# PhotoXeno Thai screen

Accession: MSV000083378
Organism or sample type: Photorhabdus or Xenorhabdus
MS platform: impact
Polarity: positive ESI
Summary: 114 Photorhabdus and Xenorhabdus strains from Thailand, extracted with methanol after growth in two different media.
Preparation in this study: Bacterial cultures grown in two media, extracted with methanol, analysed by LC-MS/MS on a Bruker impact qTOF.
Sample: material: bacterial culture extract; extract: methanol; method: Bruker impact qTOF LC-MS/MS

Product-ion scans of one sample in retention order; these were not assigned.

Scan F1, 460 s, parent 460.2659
- 460.2694 [100]
- 443.2765 [63]
- 102.0663 [37]
- 133.0858 [35]
- 443.7773 [19]
- 146.0943 [17]
- 177.1118 [16]
- 348.7122 [15]
- 124.0811 [14]
- 155.0986 [14]
- 286.0814 [12]
- 328.1434 [12]
- 241.1181 [9]
- 230.1761 [9]
- 128.0680 [8]
- 157.0628 [8]
- 333.1708 [7]
- 146.1191 [7]
- 350.2367 [7]
- 367.7266 [7]
- 456.3153 [7]
- 199.1224 [6]
- 101.0986 [6]
- 339.7132 [6]
- 271.1278 [6]
- 126.1022 [6]
- 434.7675 [6]
- 458.1002 [6]

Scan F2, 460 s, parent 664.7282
- 133.0851 [100]
- 177.1122 [69]
- 124.0798 [56]
- 102.0663 [50]
- 146.0936 [47]
- 155.0990 [37]
- 221.1383 [33]
- 168.1071 [24]
- 199.1253 [23]
- 144.0764 [20]
- 166.0902 [20]
- 188.1027 [17]
- 117.0900 [16]
- 210.1162 [15]
- 190.1201 [14]
- 243.1519 [13]
- 265.1645 [13]
- 254.1415 [13]
- 232.1291 [10]
- 212.1318 [10]
- 131.0695 [10]
- 134.0885 [7]
- 309.1885 [5]
- 175.0959 [5]
- 331.1942 [5]
- 113.0588 [4]
- 219.1206 [4]
- 287.1736 [4]

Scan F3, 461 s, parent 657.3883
- 133.0849 [100]
- 655.2758 [69]
- 177.1120 [66]
- 124.0802 [42]
- 102.0661 [39]
- 221.1379 [33]
- 146.0932 [33]
- 155.0983 [24]
- 166.0898 [23]
- 168.1062 [22]
- 188.1022 [17]
- 144.0765 [17]
- 243.1499 [16]
- 199.1257 [16]
- 265.1639 [15]
- 117.0902 [14]
- 210.1166 [13]
- 190.1191 [11]
- 232.1298 [9]
- 134.0884 [8]
- 254.1429 [8]
- 221.1183 [8]
- 276.1551 [8]
- 131.0696 [6]
- 175.0960 [6]
- 309.1906 [5]
- 115.0741 [4]
- 178.1156 [4]

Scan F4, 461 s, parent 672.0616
- 133.0854 [100]
- 177.1120 [61]
- 124.0799 [45]
- 102.0662 [43]
- 146.0934 [43]
- 221.1383 [30]
- 155.0982 [25]
- 168.1074 [21]
- 144.0762 [21]
- 199.1245 [18]
- 166.0894 [16]
- 188.1026 [15]
- 210.1165 [15]
- 265.1640 [13]
- 243.1509 [13]
- 190.1194 [12]
- 232.1288 [10]
- 117.0909 [9]
- 254.1427 [9]
- 309.1896 [6]
- 134.0883 [6]
- 175.0962 [6]
- 115.0741 [6]
- 113.0585 [4]
- 178.1163 [4]
- 131.0695 [4]
- 383.1919 [4]
- 287.1711 [4]

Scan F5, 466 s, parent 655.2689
- 133.0854 [100]
- 102.0665 [63]
- 124.0799 [62]
- 177.1120 [34]
- 146.0932 [33]
- 144.0762 [18]
- 166.0906 [16]
- 155.0988 [14]
- 221.1384 [13]
- 168.1068 [12]
- 188.1038 [12]
- 117.0905 [10]
- 131.0692 [8]
- 134.0890 [7]
- 655.2744 [7]
- 210.1175 [7]
- 232.1296 [6]
- 394.2117 [5]
- 175.0958 [5]
- 190.1196 [5]
- 199.1259 [4]
- 111.0714 [4]
- 115.0739 [4]
- 113.0598 [3]
- 265.1663 [3]
- 254.1413 [3]

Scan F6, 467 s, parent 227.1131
- 136.0751 [100]
- 146.1174 [74]
- 154.0862 [70]
- 138.0875 [38]
- 182.0813 [36]
- 181.0645 [22]
- 128.0619 [19]
- 103.0542 [19]
- 108.0788 [18]
- 181.0957 [17]
- 109.0747 [16]
- 207.0348 [16]
- 153.0985 [15]
- 110.0653 [15]
- 125.0922 [14]
- 141.0716 [14]
- 178.1262 [14]
- 184.0588 [14]
- 119.9329 [13]
- 148.0951 [12]
- 120.0412 [11]
- 145.9346 [11]
- 184.0976 [11]
- 151.0540 [11]
- 124.0382 [10]
- 155.0859 [10]
- 164.9691 [10]
- 209.0389 [10]

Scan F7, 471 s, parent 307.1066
- 116.0154 [100]
- 144.0110 [46]
- 131.0730 [37]
- 162.0210 [28]
- 112.0208 [26]
- 130.0632 [25]
- 204.0851 [25]
- 307.1110 [23]
- 129.0695 [20]
- 161.0416 [17]
- 134.9557 [15]
- 136.9736 [14]
- 128.0618 [14]
- 146.0964 [14]
- 105.0688 [14]
- 114.0533 [13]
- 119.0852 [13]
- 171.1035 [13]
- 144.0430 [12]
- 239.0475 [12]
- 126.0342 [11]
- 118.0669 [11]
- 146.1163 [10]
- 95.0226 [10]
- 118.0106 [9]
- 156.0828 [9]
- 117.0171 [9]
- 162.0474 [9]

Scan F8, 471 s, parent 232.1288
- 146.1174 [100]
- 173.0414 [73]
- 182.0803 [53]
- 120.0437 [43]
- 128.0601 [43]
- 141.0686 [41]
- 136.0750 [30]
- 154.0863 [25]
- 115.0521 [24]
- 192.0956 [23]
- 121.0464 [22]
- 212.1110 [20]
- 132.0897 [19]
- 128.0162 [19]
- 184.0642 [18]
- 122.0961 [16]
- 197.0004 [16]
- 174.0876 [16]
- 137.0801 [15]
- 162.0881 [15]
- 129.0742 [15]
- 130.0645 [15]
- 108.0430 [14]
- 117.0672 [14]
- 131.0637 [14]
- 95.0237 [14]
- 107.0468 [14]
- 158.1567 [14]

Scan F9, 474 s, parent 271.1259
- 105.0323 [100]
- 155.0856 [75]
- 117.0682 [59]
- 197.1338 [50]
- 181.0648 [50]
- 105.0680 [46]
- 115.0537 [40]
- 229.0876 [40]
- 141.0689 [39]
- 254.1173 [38]
- 192.0939 [36]
- 153.0686 [36]
- 129.0694 [32]
- 154.0763 [31]
- 152.0619 [30]
- 213.0773 [29]
- 165.0715 [28]
- 167.0844 [24]
- 179.0857 [24]
- 211.0712 [24]
- 120.0648 [23]
- 106.0350 [22]
- 125.0466 [22]
- 178.0769 [21]
- 95.0859 [21]
- 144.0414 [19]
- 169.1011 [19]
- 183.0805 [19]

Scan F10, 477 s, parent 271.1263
- 105.0323 [100]
- 197.1312 [89]
- 155.0864 [42]
- 141.0693 [34]
- 232.1327 [27]
- 179.0696 [25]
- 254.1196 [22]
- 129.0678 [20]
- 123.0450 [20]
- 117.0696 [19]
- 171.0426 [19]
- 105.0663 [16]
- 178.0529 [16]
- 137.0211 [16]
- 103.0537 [15]
- 126.0892 [15]
- 152.0682 [14]
- 169.1010 [14]
- 131.0855 [14]
- 205.0649 [13]
- 119.0857 [12]
- 135.0446 [12]
- 109.1019 [12]
- 107.0479 [11]
- 238.0886 [11]
- 156.0459 [11]
- 175.0204 [11]
- 191.1180 [11]

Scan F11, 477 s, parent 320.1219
- 320.1247 [100]
- 143.0591 [88]
- 144.0679 [69]
- 135.0916 [68]
- 162.9738 [49]
- 152.9471 [48]
- 245.0766 [46]
- 117.0693 [43]
- 273.0393 [41]
- 120.0796 [39]
- 302.0413 [35]
- 150.0906 [28]
- 303.1108 [27]
- 115.0542 [27]
- 134.9777 [27]
- 214.0645 [27]
- 151.1216 [26]
- 205.0898 [26]
- 134.9554 [25]
- 246.1099 [25]
- 260.1400 [25]
- 278.1557 [25]
- 274.1163 [24]
- 145.0029 [23]
- 191.0902 [23]
- 302.0909 [23]
- 107.0010 [22]
- 149.0233 [22]

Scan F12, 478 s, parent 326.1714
- 117.0692 [100]
- 100.0744 [31]
- 326.1745 [31]
- 170.0939 [18]
- 142.0966 [13]
- 252.1563 [12]
- 103.0526 [10]
- 118.0732 [9]
- 115.0531 [9]
- 150.9879 [8]
- 131.0488 [8]
- 282.1839 [8]
- 164.1074 [7]
- 280.1701 [7]
- 95.0215 [7]
- 152.9456 [7]
- 245.0789 [6]
- 153.0700 [5]
- 128.0697 [5]
- 129.0680 [5]
- 168.0137 [5]
- 171.0947 [4]
- 95.0483 [4]
- 188.0968 [4]
- 232.0824 [4]
- 123.0262 [4]
- 155.0872 [4]
- 183.0796 [4]

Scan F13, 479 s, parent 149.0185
- 103.0532 [100]
- 121.0393 [81]
- 131.0482 [27]
- 107.0484 [21]
- 105.0434 [19]
- 104.0578 [15]
- 111.0427 [15]
- 97.9909 [11]
- 122.0326 [10]
- 128.0621 [10]
- 115.0526 [9]
- 116.9085 [9]
- 102.0477 [8]
- 136.0718 [8]
- 126.0470 [7]
- 105.0621 [7]
- 121.0865 [6]
- 106.0413 [6]
- 122.0850 [5]
- 126.9627 [5]
- 132.0577 [5]
- 134.9979 [5]
- 104.0349 [4]
- 129.0684 [4]
- 102.9604 [4]
- 95.0476 [4]
- 102.9299 [4]
- 112.1416 [4]

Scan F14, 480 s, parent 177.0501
- 149.0229 [100]
- 121.0291 [59]
- 117.0696 [10]
- 150.0271 [9]
- 115.0530 [9]
- 128.0617 [8]
- 122.0311 [7]
- 129.0691 [4]
- 96.0425 [4]
- 130.0728 [3]

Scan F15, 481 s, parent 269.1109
- 105.0326 [100]
- 154.0316 [70]
- 123.0439 [56]
- 113.9625 [42]
- 211.0587 [40]
- 146.1159 [38]
- 149.0222 [34]
- 257.0635 [34]
- 141.0677 [31]
- 152.0587 [31]
- 95.0852 [28]
- 126.0664 [28]
- 150.0911 [27]
- 131.0458 [26]
- 108.0835 [25]
- 147.0370 [25]
- 107.0089 [24]
- 126.0788 [24]
- 120.0800 [24]
- 190.0315 [24]
- 121.0026 [23]
- 172.0825 [23]
- 156.0299 [23]
- 224.1824 [23]
- 153.0165 [22]
- 266.1703 [22]
- 163.0847 [22]
- 179.0704 [22]

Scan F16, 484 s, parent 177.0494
- 128.0608 [100]
- 149.0227 [98]
- 115.0526 [64]
- 121.0283 [51]
- 117.0696 [43]
- 101.0023 [41]
- 129.0669 [30]
- 110.0593 [15]
- 152.0616 [15]
- 114.0530 [13]
- 160.0211 [12]
- 105.0693 [10]
- 127.0545 [10]
- 150.0297 [10]
- 105.0444 [10]
- 96.0415 [9]
- 103.0509 [9]
- 148.9689 [9]
- 134.9574 [9]
- 111.0410 [8]
- 125.0141 [8]
- 110.9896 [8]
- 120.0799 [8]
- 121.0649 [7]
- 142.0003 [7]
- 132.0572 [7]
- 95.0367 [7]
- 98.0712 [7]

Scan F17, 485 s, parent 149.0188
- 103.0532 [100]
- 131.0474 [19]
- 121.0372 [12]
- 105.0434 [9]
- 95.0482 [6]
- 104.0532 [5]
- 102.0451 [5]
- 149.0216 [4]
- 99.0180 [4]
- 123.0912 [4]
- 134.0738 [3]
- 132.0484 [3]

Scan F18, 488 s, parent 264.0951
- 107.0481 [100]
- 135.0435 [57]
- 228.1017 [37]
- 120.0799 [26]
- 146.1176 [22]
- 129.0680 [18]
- 218.1176 [12]
- 134.0609 [10]
- 105.0673 [10]
- 136.0459 [10]
- 135.0647 [9]
- 103.0526 [9]
- 212.1039 [8]
- 132.0763 [7]
- 152.0701 [7]
- 120.0441 [7]
- 260.1235 [7]
- 150.0535 [7]
- 229.1079 [7]
- 95.0484 [6]
- 130.0640 [6]
- 136.0728 [6]
- 150.0904 [6]
- 115.0528 [5]
- 119.0828 [5]
- 106.0653 [5]
- 108.0508 [5]
- 145.0666 [5]

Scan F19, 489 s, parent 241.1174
- 212.0826 [100]
- 107.0480 [52]
- 211.0752 [50]
- 135.0432 [46]
- 165.0698 [42]
- 213.0891 [32]
- 163.0752 [25]
- 167.0851 [23]
- 152.0614 [22]
- 194.0724 [18]
- 103.0532 [17]
- 135.0798 [16]
- 195.0799 [15]
- 183.0801 [15]
- 105.0688 [15]
- 166.0764 [15]
- 177.0696 [15]
- 197.0597 [13]
- 141.0692 [12]
- 128.0614 [11]
- 137.0591 [9]
- 115.0533 [9]
- 134.0355 [8]
- 123.0432 [8]
- 176.0619 [6]
- 129.0686 [6]
- 105.0324 [6]
- 117.0689 [6]

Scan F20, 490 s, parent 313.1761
- 313.1803 [100]
- 302.0422 [11]
- 270.1504 [7]
- 220.1696 [7]
- 97.0988 [7]
- 268.1719 [7]
- 125.0952 [6]
- 298.1512 [6]
- 252.2666 [5]
- 227.0727 [5]
- 181.0653 [5]
- 199.0743 [5]
- 117.0677 [4]
- 310.0465 [4]
- 256.1303 [4]
- 144.0462 [4]
- 311.2173 [4]
- 175.0926 [4]
- 224.1604 [4]
- 135.0450 [4]
- 192.1110 [4]
- 221.1695 [4]
- 236.1283 [4]
- 95.0853 [3]
- 211.0692 [3]
- 225.1011 [3]
- 121.0490 [3]
- 265.1492 [3]

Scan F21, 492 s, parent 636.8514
- 133.0852 [100]
- 177.1123 [65]
- 124.0800 [62]
- 102.0664 [49]
- 146.0930 [35]
- 221.1385 [31]
- 155.0986 [25]
- 199.1249 [21]
- 265.1642 [19]
- 117.0902 [17]
- 168.1063 [17]
- 190.1196 [17]
- 166.0901 [15]
- 144.0762 [13]
- 243.1518 [11]
- 188.1042 [11]
- 134.0882 [9]
- 212.1329 [8]
- 210.1158 [8]
- 131.0702 [7]
- 99.0791 [6]
- 178.1147 [6]
- 309.1888 [5]
- 111.0720 [5]
- 175.0964 [5]
- 287.1736 [5]
- 232.1291 [5]
- 276.1529 [5]

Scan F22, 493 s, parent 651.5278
- 133.0852 [100]
- 177.1120 [59]
- 124.0801 [48]
- 102.0663 [45]
- 146.0932 [41]
- 221.1380 [31]
- 155.0984 [29]
- 199.1254 [21]
- 168.1068 [21]
- 117.0903 [16]
- 243.1506 [13]
- 190.1207 [13]
- 265.1647 [12]
- 188.1030 [11]
- 166.0901 [11]
- 144.0765 [10]
- 254.1412 [8]
- 210.1162 [7]
- 232.1301 [7]
- 131.0695 [7]
- 325.1792 [6]
- 134.0880 [6]
- 212.1329 [6]
- 175.0967 [5]
- 353.2134 [5]
- 99.0794 [4]
- 207.7852 [4]
- 287.1737 [4]

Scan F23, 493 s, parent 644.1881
- 133.0854 [100]
- 177.1121 [54]
- 124.0801 [54]
- 102.0664 [43]
- 146.0933 [35]
- 221.1382 [27]
- 155.0984 [23]
- 199.1249 [21]
- 144.0765 [20]
- 117.0901 [19]
- 168.1071 [16]
- 188.1032 [13]
- 243.1510 [13]
- 265.1643 [12]
- 166.0897 [12]
- 190.1194 [12]
- 210.1160 [9]
- 232.1297 [9]
- 325.1810 [9]
- 131.0694 [9]
- 212.1337 [8]
- 134.0883 [7]
- 254.1421 [6]
- 309.1908 [5]
- 99.0787 [5]
- 113.0582 [4]
- 279.8199 [4]
- 175.0965 [4]

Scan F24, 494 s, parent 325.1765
- 120.0800 [100]
- 325.1808 [93]
- 117.0687 [54]
- 114.0534 [18]
- 166.0863 [18]
- 157.0636 [11]
- 115.0522 [10]
- 118.0722 [8]
- 129.0697 [7]
- 121.0841 [7]
- 103.0529 [4]
- 131.0836 [4]
- 131.0486 [3]

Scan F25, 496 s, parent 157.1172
- 128.0616 [100]
- 155.0855 [42]
- 154.0759 [41]
- 153.0699 [38]
- 152.0611 [32]
- 129.0673 [31]
- 115.0548 [31]
- 155.0597 [26]
- 127.0534 [18]
- 126.0451 [14]
- 130.0682 [8]
- 129.0471 [7]
- 125.0884 [7]
- 121.0519 [7]
- 95.0481 [6]
- 103.0523 [6]
- 106.9986 [5]
- 145.0609 [5]
- 141.0662 [5]
- 98.0914 [5]
- 154.0975 [5]
- 151.0529 [4]
- 119.0599 [4]
- 105.0418 [4]
- 112.0225 [4]
- 125.0422 [4]
- 145.0803 [4]
- 102.0879 [4]

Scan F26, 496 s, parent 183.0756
- 165.0696 [100]
- 155.0849 [88]
- 153.0689 [81]
- 115.0533 [67]
- 128.0621 [64]
- 129.0685 [58]
- 154.0762 [38]
- 152.0617 [31]
- 155.0601 [27]
- 181.0654 [23]
- 141.0694 [20]
- 127.0542 [16]
- 139.0537 [15]
- 156.0888 [10]
- 116.0573 [10]
- 164.0621 [9]
- 102.0456 [8]
- 103.0557 [7]
- 142.0747 [6]
- 116.9696 [6]
- 129.0426 [6]
- 157.0640 [6]
- 166.0728 [6]
- 156.0608 [6]
- 116.9099 [5]
- 126.0458 [5]
- 168.0566 [5]
- 121.0752 [4]

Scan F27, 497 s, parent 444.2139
- 133.0855 [100]
- 303.1953 [77]
- 370.1176 [60]
- 441.2922 [47]
- 305.2093 [44]
- 287.0538 [36]
- 371.1230 [35]
- 131.0862 [34]
- 140.0709 [34]
- 241.0542 [31]
- 124.0817 [29]
- 272.2043 [29]
- 363.1065 [29]
- 218.0742 [28]
- 343.0181 [27]
- 117.0681 [27]
- 380.1368 [27]
- 135.1156 [23]
- 175.0350 [23]
- 245.1886 [23]
- 299.7340 [23]
- 256.0970 [23]
- 312.1314 [23]
- 230.1956 [22]
- 133.0713 [21]
- 137.0702 [21]
- 186.0845 [21]
- 285.0470 [21]

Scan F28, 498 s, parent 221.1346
- 149.0231 [100]
- 191.0850 [21]
- 121.0275 [20]
- 115.0544 [15]
- 105.0682 [8]
- 97.0646 [8]
- 127.0519 [8]
- 134.9573 [8]
- 150.0255 [7]
- 103.0535 [6]
- 162.9554 [6]
- 147.1153 [5]
- 132.9390 [5]
- 116.0627 [5]
- 159.0923 [5]
- 95.0848 [5]
- 195.0460 [5]
- 135.0146 [5]
- 121.0627 [5]
- 207.1023 [5]
- 96.9367 [4]
- 144.0918 [4]
- 107.0812 [4]
- 117.0684 [4]
- 205.1546 [4]
- 105.0469 [4]
- 143.9964 [4]
- 150.9537 [4]

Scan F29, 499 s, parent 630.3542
- 133.0853 [100]
- 102.0664 [58]
- 124.0797 [46]
- 177.1122 [33]
- 146.0933 [29]
- 144.0768 [22]
- 166.0902 [19]
- 155.0986 [15]
- 117.0901 [12]
- 188.1024 [10]
- 210.1170 [9]
- 221.1375 [7]
- 168.1072 [7]
- 99.0788 [6]
- 131.0692 [6]
- 199.1249 [6]
- 190.1211 [6]
- 325.1814 [6]
- 232.1301 [5]
- 111.0720 [5]
- 175.0966 [5]
- 134.0886 [4]
- 115.0747 [4]
- 254.1418 [4]
- 221.1176 [4]
- 157.1218 [3]
- 222.1359 [3]
- 235.7926 [3]

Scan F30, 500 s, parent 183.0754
- 153.0692 [100]
- 165.0695 [99]
- 115.0532 [93]
- 155.0849 [87]
- 128.0613 [85]
- 154.0762 [46]
- 152.0617 [40]
- 155.0600 [40]
- 129.0687 [37]
- 127.0536 [25]
- 181.0652 [17]
- 166.0737 [16]
- 164.0617 [16]
- 141.0694 [13]
- 139.0529 [11]
- 156.0881 [11]
- 116.0578 [8]
- 145.0643 [7]
- 163.0531 [6]
- 168.0575 [6]
- 130.0728 [6]
- 126.0454 [4]
- 151.0528 [4]
- 105.0444 [3]
- 156.0622 [3]

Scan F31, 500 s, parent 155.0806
- 128.0614 [100]
- 153.0696 [78]
- 115.0534 [61]
- 152.0614 [48]
- 127.0535 [46]
- 129.0682 [32]
- 126.0463 [11]
- 102.0455 [10]
- 116.0574 [8]
- 145.0631 [8]
- 105.0438 [8]
- 151.0542 [7]
- 141.0689 [6]
- 130.0723 [4]
- 142.0753 [4]
- 129.0452 [4]
- 103.0520 [3]
- 95.0473 [3]

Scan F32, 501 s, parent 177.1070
- 117.0690 [100]
- 115.0536 [86]
- 128.0612 [35]
- 165.0700 [19]
- 129.0690 [17]
- 153.0694 [17]
- 101.0031 [14]
- 127.0532 [14]
- 152.0613 [13]
- 155.0592 [12]
- 155.0857 [8]
- 116.0610 [7]
- 103.0544 [6]
- 121.0283 [5]
- 118.0732 [5]
- 132.0134 [5]
- 149.0224 [5]
- 152.0005 [5]
- 96.0415 [4]
- 130.0696 [4]
- 154.0782 [4]
- 139.0547 [4]
- 151.0541 [3]
- 125.0086 [3]
- 95.0492 [3]
- 104.0586 [3]
- 106.0640 [3]

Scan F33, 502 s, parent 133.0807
- 128.0619 [100]
- 129.0662 [32]
- 105.0688 [31]
- 127.0524 [29]
- 103.0544 [28]
- 102.0443 [24]
- 105.0429 [22]
- 126.0449 [22]
- 116.0620 [17]
- 102.0599 [9]
- 106.0673 [9]
- 115.0529 [7]
- 101.0407 [6]
- 129.0468 [6]
- 107.0470 [6]
- 125.0374 [6]
- 105.0956 [6]
- 130.0689 [5]
- 121.0870 [5]
- 106.0429 [4]
- 95.0480 [3]

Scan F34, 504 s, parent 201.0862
- 155.0847 [100]
- 115.0533 [86]
- 128.0611 [75]
- 153.0694 [52]
- 129.0687 [45]
- 117.0690 [40]
- 154.0764 [30]
- 155.0600 [25]
- 165.0698 [25]
- 143.0845 [21]
- 141.0694 [18]
- 127.0535 [17]
- 156.0882 [15]
- 152.0619 [13]
- 116.0591 [13]
- 183.0801 [13]
- 133.0640 [6]
- 118.0727 [5]
- 105.0440 [4]
- 166.0741 [4]
- 130.0725 [4]
- 156.0635 [4]

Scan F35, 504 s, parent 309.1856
- 270.1481 [100]
- 114.0544 [100]
- 96.0442 [21]
- 116.0146 [14]
- 211.0737 [14]
- 205.1328 [10]
- 271.1533 [9]
- 163.0770 [9]
- 261.1944 [9]
- 155.0850 [8]
- 150.0528 [7]
- 104.0552 [7]
- 143.0848 [7]
- 228.1019 [6]
- 129.0674 [6]
- 144.0108 [6]
- 183.0800 [6]
- 251.1059 [6]
- 284.0392 [6]
- 146.1174 [6]
- 149.1069 [5]
- 156.0780 [5]
- 259.0124 [5]
- 262.2126 [5]
- 181.0603 [5]
- 136.9736 [5]
- 153.0678 [5]
- 118.0825 [5]

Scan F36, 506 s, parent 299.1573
- 299.1597 [100]
- 295.2091 [76]
- 117.0702 [66]
- 155.0853 [61]
- 115.0529 [59]
- 95.0837 [52]
- 105.0325 [36]
- 106.0353 [36]
- 187.0198 [34]
- 220.0862 [31]
- 134.9558 [30]
- 251.1051 [29]
- 252.2291 [29]
- 136.0746 [26]
- 213.0854 [25]
- 199.0155 [24]
- 120.0790 [24]
- 277.1965 [24]
- 131.0813 [23]
- 152.9746 [23]
- 168.0784 [23]
- 212.1129 [23]
- 296.2109 [23]
- 181.0641 [22]
- 241.0322 [22]
- 297.1941 [22]
- 132.9757 [21]
- 187.0423 [21]

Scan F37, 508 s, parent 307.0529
- 135.0911 [100]
- 136.9727 [89]
- 109.0993 [32]
- 209.1159 [32]
- 118.0670 [28]
- 95.0835 [24]
- 149.9847 [24]
- 199.1808 [22]
- 150.0902 [21]
- 198.1452 [21]
- 106.0636 [20]
- 112.0725 [20]
- 146.1148 [18]
- 216.0586 [18]
- 129.0714 [18]
- 248.1298 [18]
- 270.1500 [18]
- 143.0047 [17]
- 191.1072 [17]
- 134.9548 [16]
- 260.2009 [16]
- 250.1850 [16]
- 290.2097 [16]
- 155.0887 [15]
- 162.0914 [14]
- 209.0740 [14]
- 146.0782 [14]
- 212.1038 [14]

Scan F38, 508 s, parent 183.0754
- 155.0840 [100]
- 153.0688 [91]
- 128.0606 [84]
- 165.0695 [71]
- 115.0529 [58]
- 129.0676 [57]
- 152.0618 [35]
- 126.9676 [34]
- 141.0680 [34]
- 127.0532 [31]
- 154.0769 [31]
- 183.0791 [26]
- 97.9666 [25]
- 155.0596 [25]
- 117.0665 [19]
- 121.0866 [14]
- 139.0535 [13]
- 107.0278 [12]
- 102.0451 [12]
- 156.0633 [12]
- 116.9702 [11]
- 97.0751 [10]
- 116.0600 [10]
- 120.0826 [10]
- 108.0790 [10]
- 137.1190 [10]
- 169.0611 [9]
- 169.0849 [9]

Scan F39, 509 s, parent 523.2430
- 133.0853 [100]
- 102.0663 [75]
- 124.0795 [62]
- 144.0772 [21]
- 146.0930 [20]
- 177.1107 [19]
- 166.0890 [15]
- 117.0903 [13]
- 221.1381 [10]
- 155.0983 [8]
- 178.1145 [6]
- 111.0711 [6]
- 168.1070 [6]
- 99.0787 [5]
- 188.1018 [5]
- 210.1179 [5]
- 134.0879 [5]
- 199.1258 [4]
- 131.0695 [4]
- 157.1231 [4]
- 115.0748 [4]
- 190.1211 [4]
- 285.0760 [3]
- 113.0588 [3]

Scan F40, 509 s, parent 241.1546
- 198.1273 [100]
- 171.1165 [82]
- 156.0926 [73]
- 170.0967 [57]
- 143.0851 [56]
- 183.1043 [36]
- 128.0612 [30]
- 168.0810 [29]
- 157.0989 [24]
- 172.1140 [23]
- 155.0842 [20]
- 182.0966 [18]
- 129.0674 [18]
- 181.1013 [15]
- 199.1301 [14]
- 119.0852 [13]
- 141.0700 [13]
- 120.0799 [11]
- 158.1078 [11]
- 131.0825 [11]
- 144.0875 [10]
- 142.0741 [9]
- 153.0687 [8]
- 116.0480 [8]
- 117.0693 [8]
- 154.0660 [8]
- 167.0716 [8]
- 115.0533 [8]

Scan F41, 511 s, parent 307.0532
- 135.0909 [100]
- 209.1187 [57]
- 136.9734 [37]
- 146.1165 [30]
- 97.0638 [26]
- 152.9412 [26]
- 262.2137 [25]
- 111.0429 [24]
- 137.0781 [22]
- 95.0834 [21]
- 199.1809 [20]
- 115.0526 [20]
- 163.1001 [18]
- 305.1532 [18]
- 118.0702 [18]
- 203.1540 [17]
- 117.0690 [16]
- 176.0502 [16]
- 227.0652 [15]
- 155.0850 [15]
- 212.0431 [13]
- 249.1790 [13]
- 121.0977 [13]
- 136.9510 [13]
- 105.0688 [12]
- 128.9715 [12]
- 170.0171 [12]
- 187.0439 [12]

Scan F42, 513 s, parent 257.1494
- 254.0813 [100]
- 226.0860 [35]
- 255.0849 [23]
- 97.0637 [13]
- 142.0858 [12]
- 125.0591 [9]
- 117.0690 [8]
- 110.0591 [8]
- 227.0895 [7]
- 157.0648 [7]
- 157.0861 [7]
- 128.0613 [6]
- 115.0538 [4]
- 129.0687 [4]
- 111.0428 [4]
- 121.0275 [4]
- 198.0908 [3]

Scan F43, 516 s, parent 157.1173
- 128.0616 [100]
- 115.0553 [28]
- 155.0611 [22]
- 98.0519 [21]
- 152.0606 [20]
- 113.9640 [19]
- 103.0529 [19]
- 117.0685 [18]
- 129.0683 [18]
- 132.0412 [18]
- 138.0763 [17]
- 130.0716 [16]
- 153.0676 [16]
- 143.0716 [15]
- 116.0621 [14]
- 105.0418 [12]
- 100.9454 [12]
- 102.0440 [12]
- 95.0832 [11]
- 122.0568 [11]
- 144.0784 [11]
- 110.0692 [11]
- 133.9224 [10]
- 116.9704 [9]
- 139.0957 [9]
- 97.9677 [9]
- 98.9458 [8]
- 104.0571 [8]

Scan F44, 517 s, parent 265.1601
- 120.0796 [100]
- 107.0477 [42]
- 200.9998 [26]
- 114.0887 [26]
- 105.0673 [25]
- 171.0676 [23]
- 172.9111 [23]
- 183.0994 [21]
- 122.0596 [20]
- 103.9539 [19]
- 131.0850 [19]
- 149.0703 [19]
- 160.0305 [19]
- 161.0073 [19]
- 169.9764 [19]
- 212.9438 [19]
- 191.1191 [19]
- 110.9912 [18]
- 154.9393 [18]
- 177.1268 [18]
- 135.9566 [18]
- 166.9660 [18]
- 207.9882 [18]
- 100.0880 [17]
- 235.2147 [17]
- 259.0951 [17]
- 107.0823 [16]
- 120.8982 [16]

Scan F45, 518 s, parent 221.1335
- 149.0230 [100]
- 141.0696 [64]
- 165.0686 [48]
- 109.1015 [45]
- 181.1009 [39]
- 121.0272 [38]
- 120.0877 [32]
- 151.1109 [31]
- 115.0519 [30]
- 179.0833 [28]
- 191.0862 [27]
- 167.0848 [26]
- 150.0265 [23]
- 105.0687 [21]
- 147.0232 [19]
- 162.9478 [19]
- 211.0700 [19]
- 152.9512 [19]
- 195.1180 [19]
- 131.0804 [18]
- 123.0229 [17]
- 104.0485 [16]
- 189.1165 [15]
- 103.0098 [15]
- 105.0456 [14]
- 154.0891 [14]
- 132.0431 [13]
- 153.9243 [13]

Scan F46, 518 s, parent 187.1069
- 141.0697 [100]
- 115.0528 [78]
- 117.0690 [65]
- 143.0838 [56]
- 128.0599 [54]
- 163.0865 [51]
- 131.0858 [44]
- 169.1012 [38]
- 129.0674 [28]
- 116.0575 [26]
- 144.0873 [26]
- 145.1014 [26]
- 105.0683 [23]
- 118.0638 [23]
- 153.0689 [21]
- 142.0736 [20]
- 155.0617 [19]
- 97.9672 [17]
- 170.1007 [15]
- 165.0685 [13]
- 154.0757 [12]
- 166.0737 [12]
- 101.9397 [12]
- 100.9312 [11]
- 116.9708 [11]
- 103.0527 [10]
- 107.9673 [10]
- 108.0637 [10]

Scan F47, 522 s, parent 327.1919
- 128.0699 [100]
- 327.1958 [92]
- 129.0737 [8]

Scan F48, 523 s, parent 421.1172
- 374.1252 [100]
- 284.0795 [98]
- 373.1177 [48]
- 375.1289 [40]
- 421.1216 [38]
- 256.0839 [21]
- 285.0824 [21]
- 345.1243 [17]
- 149.0222 [16]
- 359.1014 [13]
- 419.2398 [11]
- 331.1098 [10]
- 283.2259 [9]
- 256.0473 [7]
- 360.1068 [6]
- 265.0863 [6]
- 346.1275 [6]
- 135.1153 [5]
- 201.0557 [5]
- 257.0891 [4]
- 289.0604 [4]
- 255.0716 [4]
- 269.0893 [4]
- 311.2578 [4]
- 303.0839 [3]
- 327.1086 [3]
- 156.0645 [3]
- 175.0391 [3]

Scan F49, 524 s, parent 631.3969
- 133.0852 [100]
- 124.0799 [67]
- 102.0664 [67]
- 329.1752 [56]
- 327.1962 [47]
- 177.1122 [43]
- 146.0931 [25]
- 144.0763 [19]
- 117.0901 [16]
- 166.0901 [16]
- 155.0979 [13]
- 168.1071 [12]
- 221.1385 [11]
- 134.0885 [9]
- 328.1992 [9]
- 188.1032 [8]
- 199.1262 [8]
- 115.0740 [8]
- 99.0793 [7]
- 111.0717 [7]
- 330.1787 [7]
- 157.1227 [6]
- 131.0695 [6]
- 232.1284 [4]
- 210.1150 [4]
- 113.0588 [4]
- 175.0949 [4]
- 627.3569 [4]

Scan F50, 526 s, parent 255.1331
- 213.0907 [100]
- 135.0433 [86]
- 107.0480 [77]
- 152.0615 [38]
- 167.0851 [35]
- 165.0697 [31]
- 195.0800 [23]
- 177.0695 [23]
- 103.0531 [17]
- 166.0765 [15]
- 214.0941 [14]
- 123.0432 [10]
- 176.0620 [8]
- 136.0468 [8]
- 121.0277 [8]
- 129.0690 [6]
- 108.0515 [6]
- 153.0662 [6]
- 109.0272 [5]
- 141.0691 [5]
- 117.0327 [5]
- 128.0613 [5]
- 212.0828 [5]
- 194.0724 [4]
- 168.0887 [4]
- 178.0744 [4]
- 151.0537 [4]
- 104.0600 [4]

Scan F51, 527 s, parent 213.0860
- 107.0482 [100]
- 165.0697 [65]
- 152.0613 [52]
- 135.0437 [34]
- 103.0533 [27]
- 166.0766 [21]
- 176.0613 [19]
- 128.0612 [19]
- 177.0685 [17]
- 167.0849 [16]
- 141.0692 [13]
- 115.0535 [13]
- 151.0538 [10]
- 104.0593 [10]
- 121.0282 [10]
- 195.0797 [9]
- 129.0691 [9]
- 108.0509 [8]
- 109.0277 [6]
- 153.0654 [6]
- 105.0437 [5]
- 143.0842 [5]
- 136.0458 [5]
- 194.0712 [5]
- 178.0764 [5]
- 155.0596 [5]
- 127.0530 [4]
- 169.0653 [4]
